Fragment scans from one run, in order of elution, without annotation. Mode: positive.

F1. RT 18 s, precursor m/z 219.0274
peak_mz	INTENSITY
85.0303	100
219.0269	82
159.0538	67
217.0653	54
128.9875	39
160.0679	36
203.0636	30
90.0529	29
120.9689	28
84.0833	26
119.0002	26
177.0576	26
157.0395	23
193.0038	23
202.0565	23
209.0339	23
83.0208	20
132.9323	18

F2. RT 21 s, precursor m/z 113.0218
peak_mz	INTENSITY
113.0221	100
86.0738	6

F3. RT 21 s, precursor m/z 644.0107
peak_mz	INTENSITY
644.0117	100
203.0533	27
164.9294	15
184.9818	8
186.9160	6
204.0657	4
266.8807	4
371.8887	3
194.0235	3
282.9600	3
230.0603	3
248.0599	3
524.8237	3
206.9381	3
425.8979	3
290.0884	3
217.0690	3
280.0912	3

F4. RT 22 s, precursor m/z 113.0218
peak_mz	INTENSITY
113.0218	100
105.0028	8
86.0710	2

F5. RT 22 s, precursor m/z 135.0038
peak_mz	INTENSITY
135.0038	100
91.0554	4
119.0376	2
118.0791	2
119.0527	2
93.0192	2
116.0364	2
88.0328	2
110.0386	2

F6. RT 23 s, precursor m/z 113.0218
peak_mz	INTENSITY
113.0237	100
83.0600	6

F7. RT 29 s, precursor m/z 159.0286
peak_mz	INTENSITY
159.0294	100
147.0106	18
113.9642	16
113.0257	12
95.0891	10
99.0704	9
156.0192	9
84.9940	7
101.0218	7
84.0840	6
120.9652	5
112.0884	5
85.0629	3

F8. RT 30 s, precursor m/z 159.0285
peak_mz	INTENSITY
159.0255	100
123.1168	31
79.9796	26
147.0214	24
120.0059	20
97.9710	18
117.9312	16
113.0227	16
148.9810	14
99.0406	10
102.0953	7

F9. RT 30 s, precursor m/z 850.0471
peak_mz	INTENSITY
807.9984	100
809.0048	16
850.0464	11
431.9413	8
245.9399	7
655.9645	7
228.9091	7
203.0578	6
610.9811	6
370.9851	6
317.9353	5
249.9023	4
284.8685	4
247.9330	4
357.9440	4
319.9331	4
675.9825	4
216.0308	4

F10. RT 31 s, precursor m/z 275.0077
peak_mz	INTENSITY
156.9811	100
174.9938	85
193.0026	67
275.0062	52
138.9708	35
132.1046	29
190.9688	13
176.9834	12
142.9429	11
157.9836	10
256.9963	10
162.9779	9
86.0963	9
178.9595	9
196.0760	9
259.0317	7
244.0839	7
258.9985	7

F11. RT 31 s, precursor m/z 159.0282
peak_mz	INTENSITY
159.0303	100
141.0188	54
156.0219	46
83.0624	42
89.9409	38
147.0122	38
138.0064	33
116.9740	32
130.0661	32
142.0877	32
113.9638	30
141.0931	30
113.0977	29
102.0925	27
106.9920	27
115.9788	14

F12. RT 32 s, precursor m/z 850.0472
peak_mz	INTENSITY
808.0002	100
808.9944	18
850.0593	15
245.9382	7
319.9366	6
182.0880	5
337.9419	5
543.9599	5
287.9982	4
359.9438	4
675.9868	4
132.1041	4
230.9264	4
167.9382	4
555.8892	4
655.9664	4
380.8263	3
573.0428	3

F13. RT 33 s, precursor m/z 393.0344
peak_mz	INTENSITY
293.0190	100
275.0118	74
156.9812	48
174.9914	31
193.0031	26
142.9425	21
215.0187	20
295.0070	18
294.0171	16
138.9694	10
110.9755	10
277.0059	9
184.9718	9
276.0128	8
119.0539	8
214.9638	8
211.0151	8
176.0292	8

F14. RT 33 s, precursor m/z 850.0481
peak_mz	INTENSITY
807.9966	100
809.0057	18
850.0470	16
675.9727	12
182.0826	8
228.9086	6
246.9252	6
216.9553	6
204.0625	6
695.9835	6
583.9753	5
543.9688	5
446.9317	5
248.9285	4
560.7895	4
809.9960	4
165.0573	4
807.8826	4

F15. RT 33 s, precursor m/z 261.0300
peak_mz	INTENSITY
132.1031	100
86.0981	34
156.9813	29
193.0052	16
174.9925	14
218.9575	12
138.9708	10
142.0200	9
215.0039	6
190.9640	6
161.0119	6
192.9744	5
136.0763	5
200.9489	5
156.9383	5
121.9719	5
193.9952	5
113.0969	4

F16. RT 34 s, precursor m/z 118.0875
peak_mz	INTENSITY
118.0880	100
101.0233	26
91.0564	8
99.0095	5
106.9420	5

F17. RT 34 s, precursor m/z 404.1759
peak_mz	INTENSITY
360.1867	100
404.1774	94
153.0417	39
175.0873	36
284.0822	32
361.1919	31
362.1914	21
132.1033	21
127.0349	20
317.0036	19
154.0842	17
286.0051	16
272.9691	14
285.0850	14
182.0834	13
379.3511	13
248.0387	13
282.8425	13

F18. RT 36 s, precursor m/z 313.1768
peak_mz	INTENSITY
132.1028	100
182.0827	72
165.0547	35
136.0764	35
86.0960	34
133.0365	13
133.1029	13
150.0574	12
87.1003	8
123.0423	7
85.0269	7
183.0939	5
166.0545	5
183.9959	4
178.0282	4
181.0471	4
113.0774	4
202.0718	4

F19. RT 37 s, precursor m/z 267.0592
peak_mz	INTENSITY
137.0462	100
267.0558	30
135.0137	15
98.9767	10
132.1012	9
130.0836	9
110.0389	8
91.9788	8
190.9085	7
238.9897	7
113.9402	7
118.9213	6
213.9794	6
136.8330	6
248.1651	6
189.9832	6
85.0636	6
193.0391	6

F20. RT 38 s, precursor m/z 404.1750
peak_mz	INTENSITY
404.1747	100
360.1854	73
175.0871	53
301.1132	40
317.1029	37
284.0843	35
285.0940	29
127.0344	27
250.0979	25
300.0801	24
132.1042	22
361.1885	20
251.1044	15
147.0328	15
190.0377	14
176.0273	13
307.0822	12
335.0039	12

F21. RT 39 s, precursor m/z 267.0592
peak_mz	INTENSITY
137.0470	100
267.0563	15
135.0125	8
132.1008	8
171.0381	8
218.0967	7
168.0514	6
155.0297	5
140.9235	5
244.9646	5
206.9791	5
189.1676	5
221.0344	5
170.0457	4
162.9799	4
262.9725	4
85.0829	4
174.9954	4

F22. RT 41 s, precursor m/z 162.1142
peak_mz	INTENSITY
162.1146	100
103.0434	25
101.0057	16
92.0143	12
85.0280	12
127.0396	12
96.9380	11
142.9861	11
160.0752	10
116.9995	10
115.0374	9
125.9865	9
126.9865	8
144.9911	8
120.9608	7
86.9523	7
144.9633	7
77.0077	5

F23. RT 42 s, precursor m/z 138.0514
peak_mz	INTENSITY
138.0522	100
118.9216	60
128.0243	60
110.0339	47
120.0428	42
98.9852	40
111.0079	40
79.0207	32
119.0397	31
128.9856	30
109.1016	27
118.9417	26
80.9449	23
117.0365	21
92.0133	21

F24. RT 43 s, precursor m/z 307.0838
peak_mz	INTENSITY
130.0515	100
84.0441	77
179.0495	71
131.0473	51
267.0529	38
243.0433	36
140.0153	32
76.0232	31
261.0544	30
257.0797	28
76.0402	27
211.0181	21
102.0582	20
263.0120	20
203.0550	19
171.0082	18
175.1111	18
231.0444	18

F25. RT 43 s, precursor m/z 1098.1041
peak_mz	INTENSITY
160.0768	100
177.1035	53
161.0798	19
178.1075	11
922.0118	5
117.0606	3
151.0650	2
159.9266	2
133.0649	2
137.0463	2
546.9606	2
130.0652	2
131.0711	2
205.1347	2
115.0544	2
313.1297	2
284.0928	2
132.0819	1

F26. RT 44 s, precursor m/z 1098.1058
peak_mz	INTENSITY
160.0763	100
177.1045	66
161.0816	13
178.1086	6
922.0034	4
115.0569	2
453.8656	2
291.0717	2
808.0164	2
769.9440	1
143.0718	1
137.0462	1
769.9930	1
302.8268	1
504.8394	1
162.0844	1
175.0474	1
177.1444	1

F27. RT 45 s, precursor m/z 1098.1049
peak_mz	INTENSITY
160.0765	100
177.1022	61
161.0802	10
178.1070	6
922.0109	5
826.7856	2
923.0114	2
221.0989	2
785.7377	1
789.9838	1
137.0463	1
216.9630	1
291.0651	1
651.8217	1
963.4288	1
161.1480	1
295.0765	1
872.5392	1

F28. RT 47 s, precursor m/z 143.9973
peak_mz	INTENSITY
84.9604	100
125.9851	13
143.9959	13
98.0601	6
85.0346	6
127.0411	6
127.9959	5
97.0297	5
126.9365	4

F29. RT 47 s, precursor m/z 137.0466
peak_mz	INTENSITY
137.0459	100
119.0343	12
79.0207	11
118.9231	7
101.0206	7
118.9429	7
107.9940	6
91.0534	6
108.9138	5

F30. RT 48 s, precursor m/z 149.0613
peak_mz	INTENSITY
84.9612	100
130.9667	45
149.0605	25
105.0352	18
130.0586	12
84.0445	9
102.0647	9
102.9743	8
103.0599	6
130.0152	6
132.0036	5
101.1291	3

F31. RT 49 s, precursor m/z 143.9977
peak_mz	INTENSITY
84.9607	100
97.0302	32
85.0271	26
143.9976	18
121.0173	16
114.9999	14
121.9678	13
83.0511	12
84.0835	12
120.9796	12
98.9723	11
83.0141	5

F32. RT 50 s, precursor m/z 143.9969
peak_mz	INTENSITY
84.9601	100
97.0682	22
98.9685	20
97.0280	11
141.0326	10
121.9952	10
102.9699	9
113.9668	9
107.0694	8
108.0922	7
116.0025	7
82.9483	5
97.0933	3

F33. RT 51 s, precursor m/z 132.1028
peak_mz	INTENSITY
86.0986	100
132.1022	46
84.9616	12
115.0359	6
90.0551	4
87.0964	4
110.0278	3
123.9635	3
85.0664	3
130.1598	3
113.0591	2

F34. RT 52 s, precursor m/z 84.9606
peak_mz	INTENSITY
84.9612	100
85.0384	5

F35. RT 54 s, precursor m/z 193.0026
peak_mz	INTENSITY
135.0450	100
84.9623	58
146.9999	43
174.9904	39
129.0184	37
183.0140	31
166.9884	27
136.0638	22
119.0023	22
171.9638	21
128.9854	19
148.0891	18
170.9151	16
88.9527	15
164.9853	15
184.9964	15
164.0057	14
120.0398	12

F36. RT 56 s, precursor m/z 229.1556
peak_mz	INTENSITY
229.1537	100
171.0250	30
154.9414	29
142.0855	23
187.9673	16
114.0561	13
198.9424	13
144.9551	13
171.0807	13
108.9969	12
172.0909	12
136.9378	11
81.0720	11
163.9457	11
111.0796	10
124.0760	10
166.9244	8
207.9812	8

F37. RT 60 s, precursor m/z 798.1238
peak_mz	INTENSITY
160.0771	100
177.1016	54
161.0796	21
622.0289	16
623.0217	12
178.1094	11
115.0558	7
133.0642	5
757.5889	5
160.0329	4
505.1308	4
131.0385	4
528.7472	4
171.9919	4
309.9488	4
540.0161	4
456.7541	4
388.8383	3

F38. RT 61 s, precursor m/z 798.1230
peak_mz	INTENSITY
160.0760	100
177.1018	57
622.0303	20
161.0798	18
472.8019	5
375.8283	5
276.9893	4
104.1186	4
285.8837	4
578.7112	4
133.0614	4
225.0062	4
116.0605	4
432.7058	4
570.9767	4
292.0663	4
353.9529	4
497.8061	4

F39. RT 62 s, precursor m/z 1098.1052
peak_mz	INTENSITY
160.0764	100
177.1033	55
161.0795	12
178.1070	6
922.0140	2
142.0678	1

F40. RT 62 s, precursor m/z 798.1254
peak_mz	INTENSITY
160.0761	100
177.1031	27
161.0809	16
159.0697	6
622.0348	5
291.0727	5
424.8529	4
175.0217	4
746.9117	3
116.0578	3
133.0837	3
396.7732	3
433.8584	3
163.9755	3
178.1215	3
115.0535	3
618.3318	3
415.0638	2

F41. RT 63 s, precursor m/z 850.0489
peak_mz	INTENSITY
807.9990	100
809.0016	27
675.9873	16
850.0459	8
227.9269	8
160.0751	8
245.9357	8
250.9096	6
543.9625	6
810.0019	6
411.9406	6
730.8883	5
501.0088	5
299.9243	5
258.9679	5
645.8925	5
431.9489	5
248.9108	5

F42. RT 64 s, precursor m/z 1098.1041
peak_mz	INTENSITY
160.0764	100
177.1029	56
161.0803	14
178.1086	5
132.0818	4
137.0463	2
117.0571	2
181.0863	2
922.0060	1
148.0747	1
143.0713	1
166.0874	1

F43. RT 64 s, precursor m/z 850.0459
peak_mz	INTENSITY
807.9956	100
809.0115	36
246.9209	16
850.0496	14
159.0289	10
227.9252	9
247.9324	8
319.9341	8
676.9794	7
245.9362	7
527.7676	7
675.9839	6
248.9230	6
137.0468	6
209.9786	6
695.9874	6
291.0700	5
510.4609	5

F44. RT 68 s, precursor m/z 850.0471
peak_mz	INTENSITY
808.0002	100
809.0051	19
850.0497	18
299.9299	7
675.9792	7
229.9224	7
317.9346	6
137.0435	5
188.0681	5
248.9198	5
243.9366	5
225.9295	5
451.9500	5
177.9838	5
264.9367	5
490.9250	4
543.9545	4
810.0336	4

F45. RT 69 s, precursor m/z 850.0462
peak_mz	INTENSITY
808.0054	100
809.0033	18
850.0504	17
675.9795	12
563.9734	6
225.9351	6
175.9890	6
693.9921	6
248.9198	5
471.9653	5
810.0053	4
245.9403	4
228.9090	4
655.9636	4
348.9685	4
342.9312	4
164.9576	3
671.8762	3

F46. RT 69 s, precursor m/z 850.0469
peak_mz	INTENSITY
808.0028	100
850.0449	31
809.0061	22
175.9859	9
319.9328	6
137.0449	6
339.9451	6
246.9196	6
227.9271	6
675.9836	6
299.9266	5
236.9596	5
809.9990	5
225.9350	5
451.9515	4
716.8245	4
247.9330	4
575.0874	4

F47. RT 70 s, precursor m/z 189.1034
peak_mz	INTENSITY
189.1035	100
159.9701	27
162.0918	16
147.0681	15
96.0452	13
144.0801	13
125.9846	12
97.9700	12
110.9766	11
131.9590	11
159.0669	11
176.9459	11
100.9684	10
142.9995	10
144.9581	10
126.0909	10
182.9973	10
84.9603	9

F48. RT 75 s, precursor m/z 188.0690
peak_mz	INTENSITY
162.0901	100
188.0695	82
125.9851	56
141.9610	51
181.9516	49
159.9755	39
163.9399	38
98.9839	36
97.9704	35
145.9263	29
131.9760	26
113.9636	26
117.9594	21
141.9209	17
168.9230	16
100.9952	16
135.0838	16
169.1141	16

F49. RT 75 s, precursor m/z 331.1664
peak_mz	INTENSITY
166.0872	100
120.0828	63
167.0924	15
121.0895	11
169.0908	8
259.0753	7
123.0795	7
210.0478	7
136.0396	7
131.0523	7
263.9759	7
322.9634	7
149.0642	7
216.0810	6
228.9105	6
294.0721	6
151.0429	6
241.1238	6

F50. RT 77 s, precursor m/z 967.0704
peak_mz	INTENSITY
922.0115	100
923.0175	32
166.0878	29
453.9463	18
677.9563	13
419.1134	13
216.9569	12
166.0679	12
255.9628	12
645.5774	11
505.7477	11
501.2321	10
653.7281	10
177.1090	10
318.1024	10
790.0294	10
644.8893	9
680.6758	8

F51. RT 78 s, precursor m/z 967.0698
peak_mz	INTENSITY
922.0168	100
923.0102	24
166.0828	11
623.3151	11
748.2205	10
451.7281	9
455.8955	9
774.6196	9
319.9289	9
528.4657	9
741.8129	9
378.7522	8
767.0535	8
210.9194	8
444.0374	8
566.9665	8
738.6930	8
414.8442	7

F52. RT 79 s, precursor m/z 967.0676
peak_mz	INTENSITY
922.0090	100
923.0074	30
229.9225	16
166.0850	12
245.9411	11
511.8286	10
249.8976	9
553.0463	9
190.9588	9
320.9224	8
254.9709	8
200.0367	8
453.9476	8
570.9578	8
300.8357	8
622.8698	8
769.9719	8
334.7395	7

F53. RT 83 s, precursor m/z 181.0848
peak_mz	INTENSITY
141.9618	100
159.9686	60
97.9686	52
139.9642	31
118.9446	29
113.9653	21
138.0733	21
135.9476	19
136.9526	18
181.0863	18
114.9550	17
150.9263	15
164.9508	15
154.9946	15
163.9448	15
123.0444	14
128.9419	14
100.9353	14

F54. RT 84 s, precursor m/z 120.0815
peak_mz	INTENSITY
120.0818	100
103.0570	12
84.9602	6
93.0697	6
117.9940	5
78.9858	5

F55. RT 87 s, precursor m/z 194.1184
peak_mz	INTENSITY
84.9603	100
194.1161	60
128.9868	40
130.9672	26
174.9889	25
100.9953	24
135.0410	24
165.0027	21
183.0279	19
136.0496	19
141.0901	18
149.9755	17
176.9620	16
164.9867	14
137.0480	14
150.0929	14
116.9912	13
119.0037	13

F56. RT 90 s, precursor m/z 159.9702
peak_mz	INTENSITY
97.9696	100
113.9628	83
159.9684	60
141.9626	30
131.9821	26
128.9469	25
102.0655	19
103.0559	18
117.0691	18
155.1409	16
114.9372	13
142.9616	13
95.0852	13
132.0559	12
151.0146	12
113.9882	11
118.0639	6
155.1897	5

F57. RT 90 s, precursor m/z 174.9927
peak_mz	INTENSITY
146.9960	100
84.9599	45
128.9890	35
156.9617	31
100.9913	30
165.0088	26
119.0062	19
141.0906	18
138.9354	17
166.9898	16
110.9739	15
130.9629	14
85.0672	14
157.0265	14
157.9494	14
116.9641	12
140.9233	11
133.9265	10

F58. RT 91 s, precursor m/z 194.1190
peak_mz	INTENSITY
194.1199	100
84.9618	98
129.0219	29
118.9435	21
100.9906	20
139.0022	19
135.0444	18
152.9582	16
176.9454	14
154.9433	13
166.0130	12
102.9699	11
110.0715	11
128.9911	11
147.9894	11
149.1314	10
120.9265	10
170.9648	10

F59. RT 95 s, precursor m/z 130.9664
peak_mz	INTENSITY
84.9604	100
86.0986	11
102.9696	8
88.9529	6
84.0450	4
113.9422	3
111.0219	3
128.0208	3
88.0167	3
92.0139	3
107.9996	2
120.9468	2
83.9302	2
122.9896	1

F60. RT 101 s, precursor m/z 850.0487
peak_mz	INTENSITY
808.0013	100
850.0452	20
809.0034	19
675.9891	6
319.9323	6
431.9444	5
246.9145	5
320.9173	5
175.9875	5
810.0130	4
808.9314	4
411.9421	4
451.9438	4
164.9568	4
245.9305	4
248.9167	3
227.9245	3
646.3166	3

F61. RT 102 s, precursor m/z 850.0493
peak_mz	INTENSITY
808.0005	100
809.0026	22
850.0477	11
543.9547	7
230.9251	7
675.9704	6
245.9356	5
810.0158	4
165.9423	4
694.0021	4
453.7264	4
328.9604	3
349.9925	3
250.9091	3
405.2296	3
506.8877	3
319.9394	3
678.7791	3

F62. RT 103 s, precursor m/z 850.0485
peak_mz	INTENSITY
808.0030	100
809.0011	16
850.0411	16
245.9388	9
212.9168	7
249.8985	6
246.9186	5
471.9577	5
299.9254	5
319.9268	5
676.0154	4
770.3207	4
299.9933	4
418.7552	4
451.9539	4
562.9933	4
807.4106	4
675.9647	4

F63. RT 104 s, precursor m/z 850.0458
peak_mz	INTENSITY
808.0002	100
809.0056	24
850.0483	10
675.9811	9
471.9718	4
215.9731	4
185.9488	4
299.9267	4
523.9407	4
160.9401	3
368.9718	3
451.9458	3
688.9193	3
164.9574	3
738.0980	3
247.9281	3
238.9536	3
841.6509	3

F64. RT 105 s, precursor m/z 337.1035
peak_mz	INTENSITY
337.1059	100
223.9209	23
255.1056	20
283.0729	20
290.0913	18
312.9854	18
142.9405	17
193.9846	17
268.8909	17
316.9114	17
131.0045	15
180.9028	15
84.9601	15
244.9546	15
174.9822	14
210.9265	14
332.2296	14
335.1713	14

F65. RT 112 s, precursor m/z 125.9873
peak_mz	INTENSITY
84.9606	100
102.9712	11
120.9804	3
97.0666	3
99.0048	3
106.9953	2
88.9329	2
97.0066	2
97.9926	2
106.0218	2
80.9946	1

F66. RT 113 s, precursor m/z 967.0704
peak_mz	INTENSITY
922.0093	100
923.0170	22
247.9071	13
582.3912	11
722.7964	10
779.7880	9
166.9538	9
567.3011	9
622.0266	9
786.5637	8
668.7852	7
478.2651	7
895.5215	7
565.9931	7
726.8608	7
562.9943	7
714.7524	7
295.7636	6

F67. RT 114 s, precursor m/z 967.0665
peak_mz	INTENSITY
922.0027	100
923.0023	19
677.9872	15
301.9432	13
786.7030	13
800.2643	12
143.0566	12
515.4058	11
167.9419	10
248.9180	10
565.9612	10
340.9261	9
507.0694	9
790.9772	9
763.6676	9
166.0286	9
319.9369	9
866.7836	9

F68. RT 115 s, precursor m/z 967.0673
peak_mz	INTENSITY
922.0168	100
602.6470	11
923.0097	10
790.2039	10
677.9910	10
561.2243	10
789.7145	10
249.0003	9
247.9399	9
777.4006	9
389.9646	9
624.9651	9
235.9734	8
655.9673	8
777.5513	8
171.0196	8
923.1547	8
229.9283	7

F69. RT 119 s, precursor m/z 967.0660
peak_mz	INTENSITY
922.0104	100
923.0124	36
781.4643	14
523.9164	13
543.9765	13
856.6127	13
627.2819	12
229.9272	11
664.7465	11
511.9788	11
927.2600	10
250.9124	10
258.9586	10
342.9441	9
831.1778	9
565.9144	9
182.9637	8
299.9274	8

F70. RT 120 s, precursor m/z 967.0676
peak_mz	INTENSITY
922.0116	100
923.0332	29
602.7873	13
236.9607	11
240.9658	11
632.8865	11
482.0997	11
777.8315	11
175.9913	10
894.8022	10
678.0275	9
320.9178	9
250.9174	9
448.4555	9
514.6896	8
195.9699	7
341.9335	7
583.7654	7

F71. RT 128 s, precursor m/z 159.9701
peak_mz	INTENSITY
141.9590	100
159.9688	59
131.9745	29
90.9503	25
113.9630	21
97.9699	18
128.9487	18
154.9881	18
156.9421	15
153.9562	14
136.9309	14
146.9583	13
118.9405	12
142.9668	12
97.8857	11
84.9593	9
114.9808	7
143.9630	5

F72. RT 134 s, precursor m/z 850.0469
peak_mz	INTENSITY
808.0007	100
808.9984	17
850.0363	12
227.9276	9
212.9148	5
153.0019	5
460.9847	4
544.9611	4
238.9516	4
250.9103	4
713.9312	4
531.7537	4
675.9806	4
625.7817	3
266.9295	3
525.7457	3
359.9352	3
557.8577	3

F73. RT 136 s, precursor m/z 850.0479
peak_mz	INTENSITY
808.0026	100
850.0408	22
809.0054	15
655.9845	7
359.9497	6
212.9180	4
229.9165	4
343.9630	4
635.9636	4
689.6321	4
249.8911	4
185.0405	4
243.9391	4
814.9554	3
598.8786	3
246.9187	3
236.9551	3
809.2952	3

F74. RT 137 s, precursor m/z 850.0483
peak_mz	INTENSITY
808.0050	100
850.0482	22
808.9940	12
675.9863	6
236.9614	5
238.9555	5
175.9858	4
247.9385	4
348.9683	4
779.8738	4
359.9422	4
215.9621	3
466.6988	3
506.7295	3
320.9195	3
694.9790	3
701.1047	3
809.9998	3

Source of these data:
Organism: Mus musculus
Mass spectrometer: maXis 4G
Preparation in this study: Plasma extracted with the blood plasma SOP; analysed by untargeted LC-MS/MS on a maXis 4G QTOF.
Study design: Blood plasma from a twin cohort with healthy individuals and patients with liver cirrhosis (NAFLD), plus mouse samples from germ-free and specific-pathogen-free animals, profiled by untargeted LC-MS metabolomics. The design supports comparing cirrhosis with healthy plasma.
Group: germ-free mouse
Data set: Nobel twin study blood plasma
